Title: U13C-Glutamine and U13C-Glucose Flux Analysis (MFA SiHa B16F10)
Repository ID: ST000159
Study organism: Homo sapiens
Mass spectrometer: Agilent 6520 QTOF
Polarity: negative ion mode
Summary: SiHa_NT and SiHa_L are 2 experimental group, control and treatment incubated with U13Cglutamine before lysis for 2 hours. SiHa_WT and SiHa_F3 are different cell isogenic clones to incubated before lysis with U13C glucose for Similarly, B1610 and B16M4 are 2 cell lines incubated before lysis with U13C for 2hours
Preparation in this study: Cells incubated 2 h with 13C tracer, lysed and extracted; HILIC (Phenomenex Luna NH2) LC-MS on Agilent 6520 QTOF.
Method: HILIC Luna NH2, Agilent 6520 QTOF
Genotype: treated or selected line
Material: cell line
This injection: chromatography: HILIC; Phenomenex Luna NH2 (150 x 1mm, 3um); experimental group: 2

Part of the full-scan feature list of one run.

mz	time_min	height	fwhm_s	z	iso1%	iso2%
286.912	20.26	3.7e3	186	-	-	-
487.978	20.36	5.9e3	24	1	43	-
482.961	20.41	5.0e3	23	1	20	24
308.082	20.44	3.6e3	223	-	-	-
306.076	20.46	1.2e4	290	-	-	-
176.899	20.46	4.6e3	12	-	-	-
176.895	20.49	5.0e3	51	-	-	-
980.016	20.51	2.8e5	4	1	21	4
119.035	20.51	4.4e4	4	1	7	-
805.984	20.51	3.0e4	4	1	18	-
1040.038	20.51	1.7e4	4	1	28	-
965.998	20.51	6.0e3	4	1	85	-
705.990	20.51	4.9e3	4	1	16	-
880.019	20.51	3.4e3	8	-	-	-
505.987	20.52	1.9e4	25	-	-	-
527.964	20.54	4.4e3	24	-	-	-
426.022	20.59	5.6e3	27	-	-	-
543.943	20.59	4.0e3	26	-	-	-
511.004	20.61	1.1e4	25	-	-	-
116.962	20.77	4.7e3	381	-	-	-
119.035	21.12	2.3e4	4	-	-	-
1040.038	21.12	6.3e3	5	1	28	-
176.900	21.19	4.1e3	8	-	-	-
176.895	21.26	4.5e3	116	1	20	12
270.882	22.41	4.2e3	107	-	-	-
413.859	23.06	3.5e3	50	-	-	-
577.819	23.37	5.4e3	287	-	-	-
517.851	23.52	6.2e3	291	-	-	-
519.849	23.61	5.8e3	284	-	-	-
413.863	23.67	3.7e3	31	-	-	-
980.017	23.77	2.5e5	4	1	21	4
119.035	23.77	4.1e4	4	1	7	-
805.985	23.77	3.0e4	4	1	16	-
1040.037	23.77	1.6e4	3	1	28	-
966.000	23.77	7.1e3	4	1	51	-
705.991	23.77	4.2e3	4	-	-	-
983.006	23.77	3.5e3	6	-	-	-
880.019	23.77	3.4e3	7	-	-	-
259.921	23.86	3.5e3	107	-	-	-
440.872	23.89	1.0e4	296	-	-	-
500.839	23.91	7.1e3	287	-	-	-
638.783	23.91	4.6e3	291	-	-	-
413.862	23.92	3.8e3	12	-	-	-
499.842	23.99	3.5e3	241	-	-	-
439.876	24.06	5.0e3	290	-	-	-
980.016	24.12	1.9e5	4	1	22	4
119.036	24.12	2.9e4	4	1	5	-
805.985	24.12	2.0e4	4	1	17	-
1040.038	24.12	1.0e4	4	1	30	-
705.992	24.12	3.6e3	4	-	-	-
380.905	24.14	3.6e3	284	-	-	-
194.906	24.16	1.2e4	23	-	-	-
413.858	24.19	3.5e3	10	-	-	-
441.872	24.22	3.8e3	294	-	-	-
194.935	24.26	7.9e3	23	-	-	-
312.898	24.26	3.7e3	221	-	-	-
578.816	24.34	1.2e4	294	-	-	-
520.847	24.37	4.2e3	285	-	-	-
518.849	24.44	1.3e4	295	-	-	-
312.899	24.47	3.4e3	24	-	-	-
413.860	24.61	4.1e3	23	-	-	-
980.017	24.66	2.4e5	4	1	21	4
119.036	24.66	3.1e4	4	-	-	-
805.984	24.66	2.6e4	4	1	17	-
1040.037	24.66	1.5e4	4	1	29	-
965.999	24.66	6.5e3	4	1	51	12
705.989	24.66	4.0e3	4	-	-	-
579.816	24.71	5.5e3	291	-	-	-
257.925	25.02	4.5e3	271	-	-	-
580.814	25.02	4.1e3	283	1	38	-
156.946	25.31	8.6e3	426	-	-	-
413.862	25.31	4.1e3	10	-	-	-
335.902	25.34	2.1e4	309	-	-	-
477.840	25.39	3.7e3	305	-	-	-
396.865	25.49	5.8e4	325	-	-	-
173.958	25.51	1.7e4	418	-	-	-
194.906	25.51	1.2e4	150	-	-	-
194.935	25.51	8.0e3	158	-	-	-
318.888	25.51	5.7e3	303	-	-	-
172.958	25.52	1.6e5	424	-	-	-
533.812	25.52	4.8e3	310	-	-	-
397.865	25.56	1.8e4	320	-	-	-
416.873	25.61	4.0e3	307	-	-	-
136.937	25.62	2.5e4	422	-	-	-
186.974	25.62	3.4e3	267	-	-	-
413.824	25.64	3.5e3	13	-	-	-
395.868	25.66	1.4e4	322	-	-	-
475.842	25.67	1.6e4	315	-	-	-
458.830	25.67	4.6e3	306	1	31	-
415.874	25.81	4.9e3	310	-	-	-
456.832	25.82	1.5e4	318	-	-	-
455.835	25.89	4.0e3	302	-	-	-
398.863	26.06	1.4e4	318	-	-	-
656.792	26.24	4.9e3	289	-	-	-
535.808	26.26	8.1e3	309	-	-	-
536.807	26.37	6.2e3	312	-	-	-
534.809	26.39	1.7e4	321	-	-	-
413.857	26.39	3.8e3	14	-	-	-
594.776	26.46	4.7e3	301	-	-	-
155.947	26.47	1.1e4	409	-	-	-
214.914	26.49	3.7e3	334	-	-	-
474.842	26.51	4.3e4	315	-	-	-
414.874	26.51	1.6e4	319	-	-	-
258.921	26.52	1.7e4	341	-	-	-
457.832	26.52	5.8e3	303	-	-	-
259.921	26.54	3.4e3	107	-	-	-
196.906	26.56	3.5e3	253	-	-	-
338.897	26.57	1.5e4	310	-	-	-
412.825	26.57	1.1e4	335	-	-	-
476.840	26.62	1.3e4	314	-	-	-
473.845	26.64	1.1e4	309	-	-	-
337.898	26.66	2.1e4	305	-	-	-
399.863	26.66	3.7e3	290	-	-	-
980.017	26.67	2.2e5	4	1	22	4
119.036	26.67	3.9e4	4	1	8	-
805.985	26.67	2.8e4	4	1	18	-
1040.039	26.67	1.3e4	4	1	30	-
965.999	26.67	6.2e3	4	-	-	-
705.992	26.67	3.7e3	4	-	-	-
336.899	26.71	8.5e4	314	-	-	-
552.818	26.71	6.0e3	307	-	-	-
257.925	26.71	4.2e3	54	-	-	-
413.859	26.71	4.1e3	19	-	-	-
154.947	26.72	1.0e5	435	-	-	-
312.899	26.72	4.5e3	141	-	-	-
372.866	26.79	4.0e3	172	-	-	-
274.881	26.84	9.1e3	371	-	-	-
490.801	26.84	4.3e3	186	1	39	-
352.858	26.86	1.4e4	342	1	25	26
292.891	26.89	5.0e4	263	-	-	-
232.925	26.91	4.7e4	433	-	-	-
310.902	26.91	2.1e4	236	1	21	-
370.868	26.91	1.7e4	186	1	26	-
233.924	26.91	7.7e3	439	-	-	-
430.835	26.91	6.6e3	349	-	-	-
293.891	26.92	1.1e4	205	-	-	-
234.922	26.92	7.0e3	476	-	-	-
294.889	26.94	9.1e3	294	-	-	-
433.294	27.19	4.5e3	57	-	-	-
235.182	27.22	1.2e4	18	-	-	-
271.101	27.27	5.0e4	18	1	20	6
59.016	27.27	3.1e4	19	1	4	-
93.036	27.27	2.3e4	17	-	-	-
289.058	27.27	2.2e4	19	1	25	10
211.080	27.29	4.5e4	17	1	18	6
227.202	27.36	1.1e4	19	-	-	-
265.149	27.41	8.7e4	20	1	14	7
439.113	27.41	5.4e3	23	1	29	-
255.233	27.41	4.2e3	23	-	-	-
285.099	27.49	3.2e4	18	1	22	10
345.116	27.49	8.0e3	20	-	-	-
519.109	27.57	4.1e3	31	-	-	-
980.017	27.62	2.8e5	4	1	21	4
119.036	27.62	5.3e4	4	1	8	-
805.985	27.62	3.6e4	4	1	17	-
1040.038	27.62	2.5e4	4	1	26	-
966.001	27.62	1.5e4	4	1	52	-
983.000	27.62	5.3e3	5	-	-	-
705.991	27.62	5.2e3	4	-	-	-
283.264	27.64	5.3e3	23	1	20	-
544.102	27.72	3.9e3	27	-	-	-
359.117	27.74	6.5e3	22	1	30	19
405.156	27.82	1.7e5	22	1	30	11
465.171	27.82	3.6e4	21	1	36	15
543.100	27.84	8.5e3	27	-	-	-
441.132	27.86	4.0e4	20	1	34	46
396.865	28.16	1.0e4	169	-	-	-
263.005	28.19	1.0e4	171	-	-	-
479.175	28.24	9.0e3	26	1	41	15
816.575	28.42	3.8e3	53	-	-	-
474.842	28.47	7.8e3	163	-	-	-
534.808	28.52	3.5e3	142	-	-	-
409.244	28.62	4.8e3	51	1	35	-
331.267	28.67	2.8e4	49	-	-	-
391.289	28.71	2.7e4	49	-	-	-
635.208	28.72	9.7e3	34	-	-	-
599.231	28.76	2.3e4	37	-	-	-
392.291	28.76	7.7e3	46	1	28	-
332.270	28.77	7.0e3	47	-	-	-
637.207	28.77	6.1e3	31	1	40	17
600.234	28.81	1.1e4	36	1	46	-
636.210	28.81	4.9e3	34	-	-	-
885.549	29.32	7.3e3	22	-	-	-
886.553	29.37	4.5e3	19	1	62	-
389.309	29.67	2.0e4	59	-	-	-
390.311	29.72	5.8e3	70	-	-	-
329.288	29.74	7.3e3	68	-	-	-
744.554	30.09	1.9e4	101	1	45	-
873.673	30.74	3.5e3	143	-	-	-
822.589	30.74	3.5e3	137	-	-	-
417.072	30.77	7.9e3	4	1	28	-
871.689	30.92	3.6e3	128	-	-	-
247.044	31.15	3.6e3	182	1	15	-
848.611	31.35	5.1e3	121	-	-	-
846.625	31.52	4.8e3	132	-	-	-
847.634	31.67	3.5e3	116	-	-	-
247.044	33.72	3.9e3	82	1	19	-
417.072	34.45	1.3e4	4	1	26	-
435.083	34.45	4.3e3	4	-	-	-
326.031	34.45	3.9e3	4	-	-	-
